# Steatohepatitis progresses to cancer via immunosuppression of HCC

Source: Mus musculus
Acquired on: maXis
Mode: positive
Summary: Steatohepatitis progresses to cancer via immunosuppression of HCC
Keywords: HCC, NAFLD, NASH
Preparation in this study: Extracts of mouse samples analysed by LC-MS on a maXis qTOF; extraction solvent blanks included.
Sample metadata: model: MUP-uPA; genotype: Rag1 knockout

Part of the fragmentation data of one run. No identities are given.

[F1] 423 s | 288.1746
VS (>50%) at m/z 286.276.
S (20-50%) at m/z 256.266, 277.123, 240.271, 221.148, 249.183, 151.199.
M (5-20%) at m/z 204.070, 117.076, 229.091, 184.073, 270.280, 224.838, 237.125, 241.273, 232.133, 201.040, 215.123, 227.151, 279.098, 192.090, 113.057, 133.100, 163.111, 216.983, 267.140, 213.956, 224.106.

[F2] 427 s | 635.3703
VS (>50%) at m/z 635.369.
M (5-20%) at m/z 144.102.
W (<5%) at m/z 274.111, 119.085, 85.027, 130.089, 317.066, 361.274, 473.202, 126.021, 157.050, 282.280, 633.426, 633.368, 220.037, 183.067, 130.051, 619.384, 131.087, 187.141, 218.202, 129.068, 91.051, 95.085, 551.427, 188.096, 195.112, 525.383.

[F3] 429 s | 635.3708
VS (>50%) at m/z 635.371.
M (5-20%) at m/z 85.028, 144.104, 274.113, 361.266, 633.392, 633.352, 633.452.
W (<5%) at m/z 200.170, 224.058, 337.248, 165.129, 145.062, 145.106, 131.082, 311.255, 632.387, 137.131, 339.256, 156.083, 109.102, 95.084, 158.080, 633.255, 300.287, 183.065, 632.448, 633.318.

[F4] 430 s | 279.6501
VS (>50%) at m/z 184.077, 240.105, 125.002.
S (20-50%) at m/z 181.028, 241.105, 198.967, 271.146, 256.158, 206.114, 136.930, 86.095.
M (5-20%) at m/z 224.105, 104.104, 216.974, 180.957, 209.139, 167.044, 223.942, 162.948, 159.109, 131.000, 240.076, 220.195, 81.010, 247.254, 81.069, 121.102, 209.111.

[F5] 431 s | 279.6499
VS (>50%) at m/z 184.074, 240.103.
S (20-50%) at m/z 256.153, 86.095, 229.145, 180.958, 124.999, 241.108.
M (5-20%) at m/z 198.970, 139.032, 247.143, 128.988, 118.920, 255.002, 136.928, 210.967, 130.085, 275.167, 216.978, 252.280, 109.102, 239.094, 107.093, 259.125, 265.119.

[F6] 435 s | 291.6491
VS (>50%) at m/z 184.074, 240.098, 104.110, 216.979.
S (20-50%) at m/z 201.044, 198.969, 137.026, 181.028, 283.170, 167.045, 228.977, 183.036, 269.118, 191.185, 265.005, 87.091, 124.998, 144.980, 264.131, 154.947, 161.097, 267.079, 131.002, 246.988, 254.085.
M (5-20%) at m/z 188.037, 210.085, 258.288.

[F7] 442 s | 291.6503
VS (>50%) at m/z 184.075, 131.005.
S (20-50%) at m/z 240.099, 104.108, 136.932, 283.147, 228.980, 190.964, 255.130, 154.940, 105.072, 162.952, 180.964.
M (5-20%) at m/z 118.919, 124.998, 172.951, 140.923, 158.110, 205.948, 120.023, 167.046, 193.065, 259.092, 79.053, 216.980, 272.158, 217.172, 200.084.

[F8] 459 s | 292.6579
VS (>50%) at m/z 240.104, 104.109, 93.067, 118.923, 81.068.
S (20-50%) at m/z 161.129, 164.000, 184.075, 269.140, 281.190, 150.028, 230.137, 233.143, 238.142, 267.866, 228.986, 239.142, 280.164, 256.001, 281.150, 95.917, 187.117, 236.937, 264.065.

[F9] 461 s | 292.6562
VS (>50%) at m/z 118.920, 125.002, 104.111, 184.074, 284.162, 173.038, 271.729, 162.140, 210.968, 245.189, 249.166, 260.967, 107.071, 180.962.
S (20-50%) at m/z 186.076, 85.104, 154.942, 180.029, 275.161, 128.985, 161.103, 197.980, 163.030, 228.975, 86.092, 258.040, 167.110, 257.109.

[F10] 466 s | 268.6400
VS (>50%) at m/z 170.916, 188.924, 104.107, 258.959, 239.143, 260.154, 151.146, 219.072, 231.968, 97.100, 124.082.
S (20-50%) at m/z 85.102, 137.066, 157.094, 83.083, 136.934, 163.151, 184.073, 198.073, 254.981, 231.058, 265.151, 249.926, 149.014, 247.017, 120.937.

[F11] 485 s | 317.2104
VS (>50%) at m/z 317.211.
M (5-20%) at m/z 293.173, 235.216, 184.075, 228.852, 257.068, 158.044.
W (<5%) at m/z 136.932, 301.218, 138.084, 145.100, 282.138, 163.033, 287.252, 258.136, 295.901, 309.160, 183.119, 228.971, 307.162, 281.187, 139.112, 194.159, 223.207, 117.062, 193.163, 187.047, 199.168.

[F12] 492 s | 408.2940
VS (>50%) at m/z 136.042, 408.290.
S (20-50%) at m/z 81.068, 121.101, 109.100, 135.115, 149.132.
M (5-20%) at m/z 95.085, 123.117, 163.150, 137.134, 107.086, 177.164, 273.263, 191.181, 217.197, 390.269, 168.051, 162.135, 204.111, 393.299, 136.119, 203.176, 167.062, 272.162, 370.232, 159.118, 305.229.

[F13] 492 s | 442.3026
VS (>50%) at m/z 442.301.
W (<5%) at m/z 426.215, 247.137, 422.319, 440.307, 255.228, 248.104, 338.209, 154.946, 229.961, 237.855, 317.217, 337.183, 400.412.

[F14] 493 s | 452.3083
VS (>50%) at m/z 452.313.
S (20-50%) at m/z 280.301, 180.033, 162.022.
M (5-20%) at m/z 298.313, 450.357, 138.023, 281.306, 434.307, 121.100, 109.100, 123.117.
W (<5%) at m/z 378.280, 81.068, 155.012, 135.118, 95.084, 120.014, 142.024, 273.258, 298.286, 161.130, 435.306, 149.133, 299.316, 121.002, 179.996, 449.282.

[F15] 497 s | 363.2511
VS (>50%) at m/z 363.252.
S (20-50%) at m/z 345.329.
M (5-20%) at m/z 361.277, 329.159, 149.109, 333.206, 361.229, 125.102, 295.155, 361.724, 203.194, 228.984, 190.170, 282.253, 164.136, 246.137, 126.022, 347.319, 348.204.
W (<5%) at m/z 169.995, 179.110, 335.011, 136.054, 345.215, 361.188, 83.081, 261.197, 320.152.

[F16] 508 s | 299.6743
VS (>50%) at m/z 299.673.
S (20-50%) at m/z 184.075, 154.943, 291.178, 136.932, 104.107, 210.972.
M (5-20%) at m/z 130.998, 282.166, 240.104, 270.144, 291.097, 162.946, 149.010, 283.262, 180.959, 190.966, 156.976, 172.950, 228.985, 216.993, 112.078, 95.082, 265.252, 251.240, 290.846, 163.017, 166.063.

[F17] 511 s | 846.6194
VS (>50%) at m/z 546.354.
S (20-50%) at m/z 487.280, 547.357.
M (5-20%) at m/z 488.283, 104.107.
W (<5%) at m/z 548.362, 341.306, 146.982, 342.309.

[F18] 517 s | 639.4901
VS (>50%) at m/z 639.490, 339.224, 357.234.
S (20-50%) at m/z 375.245.
M (5-20%) at m/z 340.226, 358.238, 321.210, 376.251, 636.435, 359.235.
W (<5%) at m/z 313.280, 636.352, 524.372, 637.426, 341.221, 637.458, 337.244, 342.210, 385.304, 375.181, 322.219, 330.703, 463.256, 380.260, 220.087, 272.889, 458.920, 624.514.

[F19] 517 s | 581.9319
VS (>50%) at m/z 431.799, 432.299.
M (5-20%) at m/z 357.234, 524.371, 184.074, 299.672, 432.801, 240.106, 291.172, 300.174, 358.241, 339.216, 580.395, 580.349, 375.237, 565.307, 579.408, 578.416, 357.311, 249.173.
W (<5%) at m/z 433.294, 321.202, 125.001, 167.044, 431.293, 359.232, 538.246, 513.270.

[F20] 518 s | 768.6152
VS (>50%) at m/z 468.348, 466.332.
S (20-50%) at m/z 294.318, 469.349.
M (5-20%) at m/z 467.340, 425.307, 312.331.
W (<5%) at m/z 327.327, 295.327, 426.303, 205.162, 450.338, 313.333, 451.347, 470.350, 448.330, 468.253, 392.297, 765.539, 323.226, 471.306, 627.558, 465.358, 465.001, 142.029, 469.247, 766.547, 155.015.

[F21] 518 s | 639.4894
VS (>50%) at m/z 339.223, 639.490, 357.233.
M (5-20%) at m/z 358.237, 375.246, 321.217, 376.245, 343.225, 349.235, 491.820, 184.077, 123.117, 322.220, 340.225, 637.431.
W (<5%) at m/z 636.451, 337.211, 636.354, 636.480, 637.488, 326.072, 140.070, 359.215, 372.206, 619.388, 111.114, 185.834, 360.236.

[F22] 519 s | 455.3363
VS (>50%) at m/z 455.337.
M (5-20%) at m/z 453.283, 115.038, 452.379.
W (<5%) at m/z 452.282, 89.058, 363.289, 190.164, 339.216, 213.128, 371.273, 437.326, 374.738, 388.292, 184.079, 336.272, 177.114, 277.138, 407.278, 453.100, 85.028, 311.768, 324.323, 334.331, 453.377, 95.086, 140.141, 200.163.

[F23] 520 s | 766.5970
VS (>50%) at m/z 466.330.
S (20-50%) at m/z 467.332, 294.316.
M (5-20%) at m/z 468.341, 312.327, 448.320.
W (<5%) at m/z 295.322, 469.331, 313.338, 449.326, 198.052, 392.292, 423.290, 142.033.

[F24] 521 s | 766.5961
VS (>50%) at m/z 466.330.
S (20-50%) at m/z 294.318, 467.336.
M (5-20%) at m/z 468.342, 312.329, 448.318.
W (<5%) at m/z 295.322, 466.264, 392.294, 449.331, 155.012, 423.286, 425.308, 469.346, 294.281, 198.053, 313.334, 747.517.

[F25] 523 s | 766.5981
VS (>50%) at m/z 466.331.
S (20-50%) at m/z 467.334, 294.316.
M (5-20%) at m/z 312.328, 468.342, 295.322, 448.318.
W (<5%) at m/z 425.303, 469.366, 313.326, 296.323, 323.276, 423.285, 746.553, 355.267, 674.547, 178.126, 357.239, 540.856, 327.328, 374.271, 631.441, 639.317, 280.240, 110.073, 163.116, 468.247, 613.944.

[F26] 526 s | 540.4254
VS (>50%) at m/z 540.427, 340.323.
S (20-50%) at m/z 184.074, 283.265, 341.325, 123.118.
M (5-20%) at m/z 538.386, 366.333, 538.869, 538.313, 283.097, 284.267, 185.083, 530.867.
W (<5%) at m/z 118.084, 89.059, 342.326, 530.349, 165.016, 284.197, 345.213, 257.140, 274.116, 340.220, 521.354, 133.084, 300.294, 390.785.

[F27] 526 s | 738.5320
VS (>50%) at m/z 480.277.
S (20-50%) at m/z 126.022, 462.262, 321.245, 355.267.
M (5-20%) at m/z 498.292, 337.253, 481.280, 463.279, 735.499, 443.311, 128.016, 199.146, 441.309, 285.077, 197.130, 208.075, 482.278, 464.273, 338.275, 499.314, 133.101, 466.323, 385.310, 227.145, 181.097, 305.163.
W (<5%) at m/z 481.241.

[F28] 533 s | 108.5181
VS (>50%) at m/z 98.512.
S (20-50%) at m/z 96.008.
M (5-20%) at m/z 86.010, 99.658, 100.425, 104.038.

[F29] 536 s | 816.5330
VS (>50%) at m/z 215.140, 816.529.
S (20-50%) at m/z 538.367.
M (5-20%) at m/z 233.167, 556.378, 261.161, 120.080, 216.146, 602.400, 184.074, 393.297.
W (<5%) at m/z 352.327, 813.520, 355.263, 539.374, 314.251, 169.141, 217.137, 777.490, 557.383, 348.146, 262.160, 515.333, 156.051, 800.582, 223.091, 134.109, 492.361.

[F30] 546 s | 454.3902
VS (>50%) at m/z 454.389.
M (5-20%) at m/z 85.027.
W (<5%) at m/z 184.077, 337.195, 452.283, 218.124, 233.119, 452.338, 425.301, 393.365, 109.102, 165.075, 135.113, 210.974, 451.255, 347.197, 323.243, 205.065, 285.113, 154.941, 293.286, 451.316, 370.340, 297.192, 88.922, 241.147, 303.227, 341.234.

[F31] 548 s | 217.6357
VS (>50%) at m/z 206.128.
S (20-50%) at m/z 149.012, 167.019, 197.125, 81.071.
M (5-20%) at m/z 131.001, 164.985, 204.129, 146.977, 185.034, 192.120, 138.051, 204.021, 207.136, 153.056, 85.099, 95.086, 197.182, 215.132, 123.117, 150.017, 98.974, 133.104, 134.990, 140.001, 158.099, 133.004, 197.988.

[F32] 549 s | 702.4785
VS (>50%) at m/z 702.473, 184.076.
S (20-50%) at m/z 179.110, 592.384, 666.460.
M (5-20%) at m/z 593.388, 380.294, 412.270, 185.079, 414.286, 649.446, 348.285, 648.447, 684.466, 180.112, 611.400, 610.398, 125.002, 337.251, 413.290, 235.170, 700.315, 253.196, 685.497, 401.263, 377.275, 594.411, 650.455.

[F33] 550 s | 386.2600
VS (>50%) at m/z 386.263.
M (5-20%) at m/z 209.122, 337.208, 343.196, 218.124, 120.066, 361.209, 319.204, 131.001, 161.138, 344.196, 144.994.
W (<5%) at m/z 197.127, 217.204, 104.053, 111.109, 361.284, 152.144, 181.101, 369.311, 199.115, 361.795, 325.219, 340.747, 93.069, 134.106, 201.152, 233.127.

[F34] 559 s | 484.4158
VS (>50%) at m/z 484.416.
M (5-20%) at m/z 482.396, 481.362, 208.139, 262.159.
W (<5%) at m/z 196.134, 445.338, 283.177, 482.330, 194.113, 383.326, 481.295, 295.263, 342.318, 209.148, 222.152, 222.121, 482.267, 117.071, 123.112, 287.213, 110.073, 214.095, 273.159, 377.311, 388.168, 441.801, 480.355.

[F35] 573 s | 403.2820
VS (>50%) at m/z 403.281.
M (5-20%) at m/z 166.083, 120.081, 401.240, 83.084.
W (<5%) at m/z 401.289, 91.055, 340.071, 86.060, 105.069, 380.715, 217.135, 261.142, 401.214, 401.343, 139.112, 181.126, 268.194, 375.700, 368.245, 189.170, 223.076, 304.092, 362.310, 379.692, 93.068, 177.164, 248.091.

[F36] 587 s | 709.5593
VS (>50%) at m/z 353.268, 379.283.
M (5-20%) at m/z 380.285, 354.271.
W (<5%) at m/z 351.232, 349.275, 381.293, 376.271, 379.208, 707.459, 707.525, 363.262, 355.277, 350.284, 706.507, 707.393, 542.430, 284.166, 353.161.

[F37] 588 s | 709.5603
VS (>50%) at m/z 353.268, 379.283.
M (5-20%) at m/z 380.285, 354.271.
W (<5%) at m/z 381.283, 355.274, 351.253, 349.276, 707.510, 707.440, 350.275, 377.266, 705.521, 343.202, 293.212, 352.306, 706.452, 706.511, 435.360, 349.378, 103.970, 689.444, 378.799, 649.431.

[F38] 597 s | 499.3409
VS (>50%) at m/z 499.340.
M (5-20%) at m/z 140.069, 497.331.
W (<5%) at m/z 497.291, 497.368, 496.415, 184.076, 496.298, 151.112, 330.277, 379.286, 482.332, 173.070, 497.451, 141.077, 301.219, 496.331, 361.259, 293.137, 325.706, 131.096, 229.047, 425.212, 233.188, 355.367, 375.793, 339.232, 443.280.

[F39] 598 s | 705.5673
VS (>50%) at m/z 349.275, 184.076.
S (20-50%) at m/z 350.301, 379.284.
M (5-20%) at m/z 703.581, 351.285.
W (<5%) at m/z 125.001, 349.216, 703.413, 185.077, 345.243, 702.460, 703.474, 352.293, 380.282, 554.922, 350.224, 702.522, 411.287, 353.272, 378.307, 554.426, 346.241, 689.442, 317.066.

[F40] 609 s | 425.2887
VS (>50%) at m/z 425.288.
M (5-20%) at m/z 165.092.
W (<5%) at m/z 205.122, 191.107, 153.090, 289.220, 423.290, 399.338, 83.086, 285.260, 155.008, 371.295, 177.092, 183.039, 297.278, 299.267, 345.272, 219.140, 122.064, 188.123, 81.071, 109.096, 231.137, 286.958, 331.263, 135.082, 244.783, 423.359.

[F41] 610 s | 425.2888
VS (>50%) at m/z 425.288.
M (5-20%) at m/z 165.092.
W (<5%) at m/z 166.093, 155.012, 177.088, 149.098, 163.111, 145.035, 203.139, 423.244, 191.108, 120.089, 369.367, 95.086, 147.120, 198.111, 399.318, 175.149, 231.137, 408.353, 127.016, 423.363, 203.112, 271.258, 189.011, 262.308, 139.145, 318.751.

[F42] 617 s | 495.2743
VS (>50%) at m/z 495.275.
W (<5%) at m/z 322.356, 457.359, 336.285, 347.299, 343.305, 335.283, 109.099, 248.915, 480.263, 493.393, 183.113, 379.301, 475.374, 492.383, 79.053, 223.171, 264.269, 117.035, 425.234, 95.088, 225.056, 387.225, 486.349, 120.091, 205.159, 251.201, 446.319.

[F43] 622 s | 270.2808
VS (>50%) at m/z 270.285.
M (5-20%) at m/z 194.004, 83.084, 135.948, 266.108, 237.182, 85.099, 225.107.
W (<5%) at m/z 97.101, 186.182.

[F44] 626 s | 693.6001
VS (>50%) at m/z 351.288, 365.304.
S (20-50%) at m/z 352.292.
M (5-20%) at m/z 366.306, 363.290.
W (<5%) at m/z 362.298, 355.287, 691.401, 349.289, 353.285, 691.509, 691.455, 367.310, 348.272, 86.098, 195.108, 311.292, 363.232, 690.462, 366.225, 283.269, 161.131, 199.169, 618.353, 272.145, 311.152, 355.786, 362.798.

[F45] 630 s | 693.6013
VS (>50%) at m/z 351.288, 365.304.
S (20-50%) at m/z 352.291.
M (5-20%) at m/z 366.310, 363.286.
W (<5%) at m/z 691.475, 353.293, 364.294, 690.485, 367.307, 335.293, 367.261, 691.430.

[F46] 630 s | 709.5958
VS (>50%) at m/z 351.289.
S (20-50%) at m/z 365.305, 352.293.
M (5-20%) at m/z 366.307.
W (<5%) at m/z 381.299, 379.283, 184.073, 707.452, 355.259, 367.312, 363.289, 305.243, 353.300, 706.515, 377.268, 707.526, 354.285, 364.283, 706.473, 707.377.

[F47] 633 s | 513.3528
VS (>50%) at m/z 513.357.
S (20-50%) at m/z 511.340.
M (5-20%) at m/z 219.098, 371.280, 191.065.
W (<5%) at m/z 189.124, 511.401, 497.373, 247.127, 191.108, 234.127, 510.322, 405.354, 438.254, 457.339, 90.065, 413.282, 474.838, 292.201, 404.257, 210.120, 412.401, 463.263, 511.265, 86.095, 209.125, 219.141, 261.189.

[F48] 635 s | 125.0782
VS (>50%) at m/z 115.964, 107.059.

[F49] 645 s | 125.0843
VS (>50%) at m/z 79.039, 116.976, 115.965.

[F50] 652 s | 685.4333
VS (>50%) at m/z 685.438.
M (5-20%) at m/z 682.414, 641.174, 682.505, 683.580, 683.460, 670.510, 683.351, 279.228, 233.122, 249.262, 171.119, 355.263, 683.395.
W (<5%) at m/z 118.090, 544.302, 504.666, 669.391, 318.311, 584.473, 225.049, 404.289, 603.507, 666.482, 611.357, 584.394, 395.294, 519.337.

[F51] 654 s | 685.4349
VS (>50%) at m/z 685.436.
M (5-20%) at m/z 683.479.
W (<5%) at m/z 189.127, 203.154, 355.275, 586.491, 614.119, 486.880, 299.275, 289.198, 488.267, 621.421, 154.127, 323.232, 466.771, 645.185, 161.136, 411.255, 558.437, 626.716, 248.091, 226.048, 274.277, 617.348, 185.126, 253.209, 550.149, 664.611.
